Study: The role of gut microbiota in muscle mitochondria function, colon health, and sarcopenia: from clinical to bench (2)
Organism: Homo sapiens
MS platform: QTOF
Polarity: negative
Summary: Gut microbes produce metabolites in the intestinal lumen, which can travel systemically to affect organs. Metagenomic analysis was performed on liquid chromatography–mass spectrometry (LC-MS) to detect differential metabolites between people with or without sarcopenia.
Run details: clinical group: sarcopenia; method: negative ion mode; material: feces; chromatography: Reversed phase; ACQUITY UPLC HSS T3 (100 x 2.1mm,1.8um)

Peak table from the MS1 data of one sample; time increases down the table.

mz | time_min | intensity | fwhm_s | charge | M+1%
529.866 | 7.50 | 2.9e2 | 3 | - | -
768.863 | 7.50 | 2.8e2 | 3 | - | -
145.865 | 7.51 | 3.1e2 | 4 | - | -
499.916 | 7.51 | 2.8e2 | 4 | - | -
101.002 | 7.52 | 3.4e2 | 9 | - | -
277.770 | 7.52 | 3.2e2 | 4 | - | -
511.233 | 7.53 | 4.9e2 | 3 | - | -
552.248 | 7.53 | 4.6e2 | 3 | - | -
625.357 | 7.53 | 4.3e2 | 2 | - | -
473.286 | 7.54 | 1.1e3 | 4 | - | -
197.962 | 7.54 | 3.8e2 | 12 | - | -
539.245 | 7.54 | 3.8e2 | 3 | - | -
496.334 | 7.54 | 3.8e2 | 8 | - | -
137.892 | 7.54 | 3.2e2 | 3 | - | -
445.235 | 7.54 | 2.8e2 | 4 | - | -
449.243 | 7.55 | 1.1e3 | 4 | 1 | 29
516.148 | 7.55 | 8.3e2 | 4 | - | -
805.556 | 7.55 | 8.1e2 | 2 | 1 | 49
535.272 | 7.55 | 7.3e2 | 6 | 1 | 39
573.194 | 7.55 | 4.3e2 | 3 | - | -
524.313 | 7.55 | 3.4e2 | 13 | - | -
465.287 | 7.56 | 5.3e2 | 13 | - | -
555.223 | 7.56 | 5.0e2 | 3 | - | -
518.146 | 7.56 | 3.7e2 | 3 | - | -
464.275 | 7.57 | 1.2e3 | 3 | - | -
766.535 | 7.57 | 6.1e2 | 2 | - | -
549.273 | 7.57 | 3.7e2 | 9 | - | -
499.329 | 7.57 | 5.9e2 | 2 | - | -
157.124 | 7.57 | 4.2e2 | 2 | - | -
634.888 | 7.57 | 3.8e2 | 17 | - | -
488.237 | 7.58 | 1.2e3 | 3 | - | -
434.265 | 7.58 | 9.8e2 | 3 | - | -
387.253 | 7.58 | 3.8e2 | 2 | - | -
436.336 | 7.59 | 1.0e3 | 3 | - | -
173.013 | 7.59 | 3.3e2 | 6 | - | -
195.139 | 7.60 | 6.2e2 | 2 | - | -
211.946 | 7.60 | 4.5e2 | 2 | - | -
210.949 | 7.60 | 4.3e2 | 2 | - | -
770.860 | 7.62 | 2.8e2 | 7 | - | -
471.272 | 7.62 | 8.5e2 | 5 | - | -
